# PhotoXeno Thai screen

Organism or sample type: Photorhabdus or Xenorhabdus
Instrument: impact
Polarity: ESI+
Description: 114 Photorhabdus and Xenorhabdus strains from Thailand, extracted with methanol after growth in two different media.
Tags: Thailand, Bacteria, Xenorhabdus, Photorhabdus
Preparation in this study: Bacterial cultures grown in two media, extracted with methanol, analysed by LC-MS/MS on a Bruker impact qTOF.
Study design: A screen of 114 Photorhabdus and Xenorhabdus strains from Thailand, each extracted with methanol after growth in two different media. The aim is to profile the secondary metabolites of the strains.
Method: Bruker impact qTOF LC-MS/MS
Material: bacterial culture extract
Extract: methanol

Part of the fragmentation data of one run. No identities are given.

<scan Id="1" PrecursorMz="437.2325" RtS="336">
<mz>99.043 102.064 120.079 128.106 131.115 133.085 147.112 149.025 160.046 162.091 166.089 185.128 188.099 213.157 230.115 233.167 246.943 257.160 279.171 284.199 303.170 321.180 322.181 355.274 357.180 424.153 435.217 435.295</mz>
<intensity>6 8 68 20 9 15 8 9 8 79 7 14 6 5 6 9 6 9 42 6 8 100 14 6 13 5 9 30</intensity>
</scan>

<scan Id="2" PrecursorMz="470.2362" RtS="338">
<mz>111.044 129.057 133.085 177.112 208.102 229.157 230.115 252.129 459.248 459.752 460.252 467.234 467.736 470.241</mz>
<intensity>1 1 3 1 1 1 1 1 3 1 1 4 1 100</intensity>
</scan>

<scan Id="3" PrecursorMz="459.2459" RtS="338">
<mz>99.042 111.045 129.055 131.070 133.085 144.076 165.082 166.090 177.112 186.087 188.104 208.100 221.139 230.114 252.127 263.150 274.140 285.163 296.158 318.162 347.173 362.191 391.194 393.208 419.227 435.213 437.237 459.248</mz>
<intensity>25 13 17 9 100 36 18 27 36 10 10 11 9 33 22 9 9 10 17 9 8 13 10 10 11 16 16 24</intensity>
</scan>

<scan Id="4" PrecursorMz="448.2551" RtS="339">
<mz>99.043 102.066 111.043 122.064 131.070 133.085 134.089 144.077 155.070 155.098 166.090 175.095 177.112 188.103 199.096 210.116 219.123 221.139 232.129 254.142 263.147 298.167 439.254 439.752</mz>
<intensity>5 10 12 13 8 100 8 46 7 8 34 6 36 27 4 22 6 13 16 10 7 5 17 7</intensity>
</scan>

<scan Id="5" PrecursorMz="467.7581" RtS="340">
<mz>99.043 100.050 105.069 111.043 118.063 120.081 122.067 124.080 129.054 131.069 132.103 133.086 135.045 137.059 143.121 144.075 145.082 175.097 177.111 208.101 213.123 257.108 262.139 371.252 422.185 423.265 435.304 464.256</mz>
<intensity>69 21 17 18 12 11 19 23 19 20 11 100 15 18 11 19 11 11 31 11 32 12 12 12 15 12 14 32</intensity>
</scan>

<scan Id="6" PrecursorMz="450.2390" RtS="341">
<mz>133.085 144.076 166.090 177.112 188.103 210.116 232.129 254.142 439.253 439.752 447.236 447.739 448.230 448.731 450.243</mz>
<intensity>5 3 3 2 3 1 1 1 2 1 3 1 3 1 100</intensity>
</scan>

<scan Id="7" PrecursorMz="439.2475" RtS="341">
<mz>102.066 122.063 124.080 133.085 134.088 144.076 155.098 166.090 177.112 178.115 188.103 199.125 210.116 221.138 232.130 254.142 321.181 439.253</mz>
<intensity>8 7 10 100 6 90 5 54 46 5 33 8 19 16 6 5 7 5</intensity>
</scan>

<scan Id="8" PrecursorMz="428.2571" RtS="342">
<mz>102.066 111.072 124.080 133.085 134.089 146.093 155.099 168.107 177.113 199.126 221.138</mz>
<intensity>47 6 29 100 8 19 36 5 35 10 8</intensity>
</scan>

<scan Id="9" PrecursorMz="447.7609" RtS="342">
<mz>101.002 102.067 124.078 125.071 129.055 129.071 129.105 130.065 132.081 133.085 144.076 145.080 146.094 155.100 159.091 166.091 168.109 177.112 188.103 201.126 207.055 210.113 221.137 245.185 327.152 425.722 431.727</mz>
<intensity>8 26 7 7 8 7 12 9 7 100 56 8 18 15 15 34 7 34 8 8 7 9 19 7 8 10 7</intensity>
</scan>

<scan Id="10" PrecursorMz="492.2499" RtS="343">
<mz>111.043 133.086 144.075 147.112 155.070 157.060 177.111 186.087 242.151 257.161 258.143 274.140 275.171 285.154 296.154 339.202 384.220 388.256 391.196 481.265 481.764 482.267 487.325 489.243 489.749 489.780 490.192 492.254</mz>
<intensity>1 2 1 1 1 2 1 4 1 1 2 1 1 2 1 1 1 1 1 3 1 1 1 1 1 1 1 100</intensity>
</scan>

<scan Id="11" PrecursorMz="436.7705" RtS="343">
<mz>102.066 107.928 117.089 120.081 124.081 130.086 132.043 132.083 133.030 133.086 134.087 144.078 149.023 155.099 162.092 166.089 170.058 175.052 177.111 188.016 195.092 202.085 228.927 238.117 244.963 246.120 343.113 351.222</mz>
<intensity>34 11 14 31 14 14 12 15 11 100 21 69 49 40 18 25 14 13 100 13 15 24 13 13 13 16 12 16</intensity>
</scan>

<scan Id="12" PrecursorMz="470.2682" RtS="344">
<mz>99.044 102.067 111.043 113.058 114.053 122.064 126.089 129.102 131.070 133.085 134.090 143.082 144.076 155.070 155.098 156.078 166.089 177.112 188.103 210.117 214.156 221.137 232.127 242.149 254.143 275.175 313.227 391.190</mz>
<intensity>7 16 17 8 7 25 7 9 13 100 7 7 92 7 10 7 48 47 32 17 11 21 11 9 7 7 7 9</intensity>
</scan>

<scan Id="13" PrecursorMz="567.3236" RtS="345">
<mz>120.082 132.052 133.085 148.059 158.096 161.058 177.113 189.052 245.128 253.126 260.194 286.160 286.802 287.088 295.138 310.927 360.200 416.180 470.819 490.244 513.751 524.287 546.287 554.219 563.309 564.261 564.787 565.303</mz>
<intensity>22 25 100 23 23 19 40 20 20 36 21 25 26 22 22 22 24 20 26 22 23 26 22 23 21 23 27 21</intensity>
</scan>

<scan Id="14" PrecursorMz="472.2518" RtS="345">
<mz>133.085 134.089 144.077 166.090 177.112 188.104 210.116 221.137 229.154 232.129 254.143 461.265 461.766 469.250 469.750 470.243 470.744 472.257</mz>
<intensity>4 1 3 3 1 3 1 1 1 1 1 2 1 2 1 3 1 100</intensity>
</scan>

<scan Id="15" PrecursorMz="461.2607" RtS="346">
<mz>102.066 131.069 133.085 134.089 144.076 155.099 166.090 177.113 178.115 188.104 199.125 210.116 221.138 232.128 254.142 265.164 276.155 461.263</mz>
<intensity>11 7 100 6 72 7 94 45 4 49 9 30 21 20 10 8 5 8</intensity>
</scan>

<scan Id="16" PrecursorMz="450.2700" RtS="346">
<mz>102.066 111.072 124.080 131.070 133.085 134.089 146.093 155.098 168.108 175.099 177.112 178.115 199.125 221.139</mz>
<intensity>34 6 36 6 100 5 14 37 4 4 40 4 11 14</intensity>
</scan>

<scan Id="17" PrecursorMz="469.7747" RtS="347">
<mz>102.066 111.072 122.063 124.079 133.085 134.091 144.076 146.093 155.098 166.089 175.095 177.111 178.115 188.105 199.126 210.117 221.139 229.157 232.129 243.150 263.141 265.164 371.264 461.265</mz>
<intensity>35 8 4 15 100 6 11 12 33 10 9 43 5 5 7 9 13 7 7 4 4 4 12 8</intensity>
</scan>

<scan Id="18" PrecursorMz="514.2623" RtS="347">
<mz>99.042 102.065 122.065 124.080 133.085 143.116 155.099 171.114 177.116 199.143 210.115 213.157 296.151 340.178 349.181 371.265 371.767 437.230 441.299 457.200 479.252 491.858 503.275 510.740 511.254 511.787 512.260 514.267</mz>
<intensity>2 2 1 1 6 1 1 2 1 1 1 1 1 1 1 9 5 1 3 2 1 1 1 1 1 3 1 100</intensity>
</scan>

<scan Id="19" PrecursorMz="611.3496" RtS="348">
<mz>95.047 111.042 113.059 131.070 133.085 137.059 155.071 175.095 177.112 178.115 195.121 199.097 221.140 228.123 239.150 243.123 250.141 265.164 283.177 287.148 327.204 331.175 371.228 375.203 415.254 459.281 507.280 589.338</mz>
<intensity>5 4 7 10 100 7 9 8 39 8 7 7 10 6 13 13 5 5 13 9 8 11 9 7 5 7 6 5</intensity>
</scan>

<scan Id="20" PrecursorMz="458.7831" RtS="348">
<mz>107.086 131.067 133.085 138.053 143.118 144.077 152.948 155.069 159.091 166.088 170.057 177.111 185.164 221.138 236.088 261.200 270.179 279.086 317.086 328.150 364.176 382.156 389.213 418.206 455.310 456.319 457.197 457.231</mz>
<intensity>13 13 100 13 26 26 14 14 15 28 15 25 23 13 19 13 16 19 14 14 14 13 14 14 67 18 13 15</intensity>
</scan>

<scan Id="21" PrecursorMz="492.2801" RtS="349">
<mz>99.043 102.068 122.064 124.079 133.085 134.089 143.119 144.076 155.098 166.090 177.112 178.117 188.103 210.115 221.138 232.128 254.141 265.166 342.672 349.178</mz>
<intensity>5 10 12 8 100 8 5 94 6 73 33 8 33 15 19 7 5 7 7 6</intensity>
</scan>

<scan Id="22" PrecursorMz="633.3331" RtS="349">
<mz>95.047 99.042 111.045 113.058 131.070 133.086 134.089 137.059 155.070 175.097 177.112 195.123 199.096 221.139 239.150 243.121 283.176 287.149 327.201 331.174 360.207 375.200 630.327 633.338</mz>
<intensity>5 6 5 5 4 100 6 4 10 5 36 6 6 6 10 11 8 8 7 4 4 6 5 62</intensity>
</scan>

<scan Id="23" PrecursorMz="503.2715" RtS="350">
<mz>102.066 105.068 113.060 120.078 124.079 126.021 129.104 131.069 133.085 134.085 136.976 143.070 143.120 144.075 165.083 166.089 168.107 177.112 183.060 204.071 205.101 211.146 223.135 301.061 371.266 413.211 501.261 501.765</mz>
<intensity>41 28 34 23 47 24 40 49 100 27 24 26 45 31 33 32 44 58 26 25 24 25 23 27 24 32 29 24</intensity>
</scan>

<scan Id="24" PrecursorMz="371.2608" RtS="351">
<mz>114.090 129.101 130.085 143.117 144.121 147.112 148.115 171.113 171.149 172.116 185.165 186.167 199.144 213.160 242.186 260.197 261.201 270.182 312.228 335.748 355.272 359.266 360.265 371.266</mz>
<intensity>9 22 17 100 7 43 5 65 6 6 36 4 7 34 8 47 5 13 10 4 4 18 4 35</intensity>
</scan>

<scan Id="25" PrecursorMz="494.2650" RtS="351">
<mz>102.066 111.071 124.080 131.070 133.085 134.089 146.094 155.098 166.090 168.108 177.112 188.102 199.125 221.138 265.163 483.279 492.258 494.270</mz>
<intensity>15 5 14 2 52 4 8 14 3 3 25 3 8 10 2 4 4 100</intensity>
</scan>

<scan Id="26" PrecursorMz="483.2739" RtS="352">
<mz>102.068 122.062 124.080 130.063 131.071 133.085 134.089 144.076 159.002 159.102 166.090 175.095 177.112 188.104 210.117 221.137 232.128 243.149 254.143 266.167 276.155 282.093 287.145 442.292 461.264 479.250 481.207 483.275</mz>
<intensity>11 13 13 9 9 100 8 97 7 7 42 9 51 51 59 12 11 7 25 9 9 9 10 8 9 8 9 17</intensity>
</scan>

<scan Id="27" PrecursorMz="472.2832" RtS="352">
<mz>102.066 117.071 120.080 124.079 131.069 133.086 144.079 146.093 155.069 155.097 162.091 166.085 177.112 199.126 200.129 221.139 239.087 243.150 265.165 313.154 355.165 371.269 437.234 469.331 470.250</mz>
<intensity>25 4 17 32 5 100 6 6 6 33 37 4 37 12 4 8 5 6 5 11 20 7 5 5 5</intensity>
</scan>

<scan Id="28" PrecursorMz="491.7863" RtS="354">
<mz>102.066 111.072 124.080 131.070 133.085 134.088 146.093 155.098 168.106 177.112 221.138 488.593</mz>
<intensity>57 9 40 7 100 5 21 27 8 37 5 5</intensity>
</scan>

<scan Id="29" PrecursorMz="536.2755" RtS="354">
<mz>99.042 102.067 111.042 113.059 117.090 120.082 122.065 124.080 125.059 129.102 133.085 134.087 134.954 144.077 155.070 155.103 166.089 175.097 177.113 185.166 211.144 242.159 257.127 435.298 447.275 455.311 482.310 536.281</mz>
<intensity>32 26 15 10 12 10 20 42 15 10 100 17 10 36 13 10 21 10 23 12 17 10 10 11 10 16 12 59</intensity>
</scan>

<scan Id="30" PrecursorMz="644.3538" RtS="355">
<mz>102.049 109.065 116.070 133.086 137.057 171.113 177.112 191.985 195.151 206.026 254.150 275.169 280.061 287.146 349.181 369.089 388.259 393.209 435.296 435.790 435.810 437.238 468.140 481.259 525.295 613.342 618.314 640.845</mz>
<intensity>19 18 35 49 19 20 17 23 20 23 20 23 17 17 27 21 20 29 100 19 28 44 19 30 25 23 22 31</intensity>
</scan>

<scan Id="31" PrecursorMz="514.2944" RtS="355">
<mz>102.066 111.072 124.080 133.085 134.089 144.075 146.094 155.098 166.090 177.113 188.107 199.123 221.139</mz>
<intensity>42 6 24 100 8 10 8 22 7 29 5 7 4</intensity>
</scan>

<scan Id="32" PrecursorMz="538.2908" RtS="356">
<mz>133.085 144.076 166.091 177.112 188.103 210.116 221.138 232.130 254.143 276.156 527.305 527.808 528.309 535.287 535.818 536.281 536.321 536.783 538.296</mz>
<intensity>5 4 3 2 3 2 1 1 1 1 2 1 1 2 2 1 1 1 100</intensity>
</scan>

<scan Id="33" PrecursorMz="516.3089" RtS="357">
<mz>102.067 111.071 124.080 131.070 133.085 146.093 155.099 168.107 177.112 199.125 221.138 243.151 265.165</mz>
<intensity>30 5 29 6 100 17 29 7 51 19 21 9 6</intensity>
</scan>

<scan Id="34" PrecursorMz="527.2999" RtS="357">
<mz>117.091 124.080 131.069 133.085 144.076 146.093 155.098 166.090 175.097 177.112 178.117 188.103 199.124 210.117 221.138 232.130 254.143 276.157 309.190 527.305</mz>
<intensity>5 7 7 100 80 4 7 67 5 47 4 50 4 29 17 21 20 5 5 19</intensity>
</scan>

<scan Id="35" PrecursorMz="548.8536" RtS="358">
<mz>101.070 131.117 133.086 144.077 147.112 166.090 177.112 185.128 186.088 188.103 213.160 257.161 258.145 275.171 285.156 299.172 312.229 353.218 370.242 388.255 398.238 487.323 492.317 492.816 497.306 546.286 546.787 548.858</mz>
<intensity>3 3 8 5 4 4 6 9 3 3 4 5 5 10 4 8 2 3 4 14 5 6 5 3 3 9 4 100</intensity>
</scan>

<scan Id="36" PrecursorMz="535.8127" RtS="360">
<mz>102.066 124.080 133.085 134.088 146.093 155.099 168.108 175.097 177.112 199.125 221.138 243.151 265.165</mz>
<intensity>25 25 100 4 12 24 5 4 52 20 23 9 8</intensity>
</scan>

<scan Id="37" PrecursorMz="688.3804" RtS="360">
<mz>111.044 129.052 133.085 147.054 151.037 177.112 188.102 219.131 261.130 265.169 269.135 305.155 331.173 383.037 465.143 481.259 496.147 517.724 525.289 548.863 549.321 614.339 645.903 655.968 685.351 685.877 686.398 688.387</mz>
<intensity>26 18 100 21 21 84 34 21 30 18 55 21 20 19 18 34 18 19 24 27 18 19 18 18 22 25 19 21</intensity>
</scan>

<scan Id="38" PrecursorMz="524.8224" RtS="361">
<mz>98.023 102.066 111.070 113.056 124.079 129.100 131.070 133.085 144.077 156.110 157.079 158.057 166.090 177.112 188.101 209.109 210.108 214.156 249.043 257.153 349.184 371.240 393.205 437.239 441.297 508.592 521.259 522.240</mz>
<intensity>11 15 20 12 19 12 12 100 53 11 12 12 19 37 22 10 11 11 12 12 11 14 11 12 14 10 12 12</intensity>
</scan>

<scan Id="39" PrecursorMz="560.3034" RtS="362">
<mz>102.066 117.091 122.063 124.079 131.069 133.085 134.089 144.076 155.098 166.090 175.096 177.112 188.103 210.116 221.137 232.131 254.141 263.139 276.156 298.168 549.317 549.824 557.299 557.830 558.305 558.333 558.796 560.309</mz>
<intensity>1 1 1 1 1 8 1 5 1 4 1 4 3 2 1 1 1 1 1 1 3 1 2 4 1 2 1 100</intensity>
</scan>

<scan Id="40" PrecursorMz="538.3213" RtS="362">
<mz>102.066 111.071 124.080 131.070 133.085 146.093 155.098 168.107 177.112 199.125 221.138 243.152 265.164</mz>
<intensity>17 4 22 7 100 15 23 6 49 23 17 10 9</intensity>
</scan>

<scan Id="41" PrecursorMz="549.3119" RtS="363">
<mz>102.065 124.080 133.085 144.076 155.099 166.090 177.112 178.115 188.103 199.125 210.116 221.139 222.139 232.129 254.143 265.164 275.173 276.156 298.169 309.191 388.253 503.602 527.289 546.837 547.294 547.339 547.626 549.317</mz>
<intensity>6 10 100 68 8 66 50 9 50 8 28 32 6 29 29 10 6 17 5 5 7 5 5 6 22 5 13 14</intensity>
</scan>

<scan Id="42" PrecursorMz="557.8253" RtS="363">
<mz>102.066 111.072 124.080 131.070 133.085 134.089 146.093 155.099 166.089 168.106 177.112 199.124 221.138 243.152 265.166</mz>
<intensity>32 7 31 5 100 5 10 27 4 7 54 17 23 10 6</intensity>
</scan>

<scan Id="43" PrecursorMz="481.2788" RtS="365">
<mz>124.082 133.085 134.088 137.059 155.097 157.087 175.098 177.111 179.098 195.122 199.117 220.090 221.138 239.147 243.122 263.149 283.176 287.148 320.181 327.201 371.224 415.258 430.895 441.291 459.282 478.198 479.248 481.281</mz>
<intensity>5 100 12 5 9 4 9 57 7 10 4 4 11 9 6 4 14 7 5 8 12 8 4 7 5 4 9 9</intensity>
</scan>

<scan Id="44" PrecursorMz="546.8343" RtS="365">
<mz>101.070 105.015 129.101 130.085 131.069 133.085 144.077 146.087 155.097 166.090 177.113 186.089 213.155 227.175 249.039 257.162 275.175 291.085 317.149 349.185 370.169 370.248 393.210 417.144 437.237 481.262 525.288 545.288</mz>
<intensity>12 9 12 14 11 100 51 10 9 16 32 18 14 11 10 22 10 11 10 13 10 11 10 10 13 15 9 18</intensity>
</scan>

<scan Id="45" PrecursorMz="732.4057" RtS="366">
<mz>95.048 113.059 127.085 133.084 134.085 156.147 157.058 178.116 196.058 242.156 243.123 256.133 257.123 258.118 261.197 263.143 283.139 349.188 369.055 460.287 481.259 525.286 548.850 580.627 612.815 613.338 724.866 729.883</mz>
<intensity>22 52 22 100 26 28 25 23 28 22 23 42 23 22 28 28 30 26 23 30 47 23 26 26 23 26 24 25</intensity>
</scan>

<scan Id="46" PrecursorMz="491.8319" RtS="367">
<mz>129.101 131.117 133.086 143.117 147.112 171.112 177.112 185.128 185.165 186.131 213.160 240.135 242.149 256.202 257.161 258.145 270.182 275.171 284.196 285.198 312.228 355.270 383.265 388.255 389.259 435.293 487.323 491.837</mz>
<intensity>5 7 11 6 7 4 3 50 5 5 10 3 6 13 8 12 4 14 22 4 3 8 9 16 3 3 8 100</intensity>
</scan>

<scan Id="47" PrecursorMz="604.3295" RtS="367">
<mz>133.085 134.088 144.076 166.090 177.112 188.102 210.116 221.138 232.129 254.141 276.155 593.344 593.847 601.327 601.857 602.361 604.335</mz>
<intensity>5 1 4 4 2 3 2 1 3 1 1 2 1 1 3 2 100</intensity>
</scan>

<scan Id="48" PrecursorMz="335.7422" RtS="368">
<mz>129.102 130.086 147.112 148.116 171.149 172.152 185.165 186.168 199.144 200.148 213.160 214.163 242.187 260.197 261.200 312.228</mz>
<intensity>29 31 74 6 100 10 73 7 38 4 55 8 9 79 15 11</intensity>
</scan>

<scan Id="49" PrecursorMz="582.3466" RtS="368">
<mz>102.067 111.072 117.090 124.080 131.070 133.085 146.093 155.099 168.108 175.096 177.112 199.125 221.139 243.152 265.163 309.191</mz>
<intensity>26 6 4 22 5 100 13 26 5 4 55 20 25 15 6 6</intensity>
</scan>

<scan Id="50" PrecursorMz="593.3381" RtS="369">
<mz>102.066 122.063 124.080 131.069 133.085 134.089 144.076 146.093 155.099 166.090 177.113 188.103 199.125 210.117 221.139 232.130 243.153 254.142 265.163 276.157 298.169 593.341</mz>
<intensity>4 6 10 6 100 5 64 6 11 60 35 46 5 30 14 28 5 17 6 11 6 14</intensity>
</scan>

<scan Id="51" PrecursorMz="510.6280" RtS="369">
<mz>102.067 113.059 124.079 131.069 133.085 155.070 166.090 175.095 177.112 195.124 210.117 221.138 239.149 243.123 283.175 327.201 331.175 415.256 459.281 503.306</mz>
<intensity>4 10 7 5 100 6 6 5 33 7 4 8 8 5 10 7 4 5 6 5</intensity>
</scan>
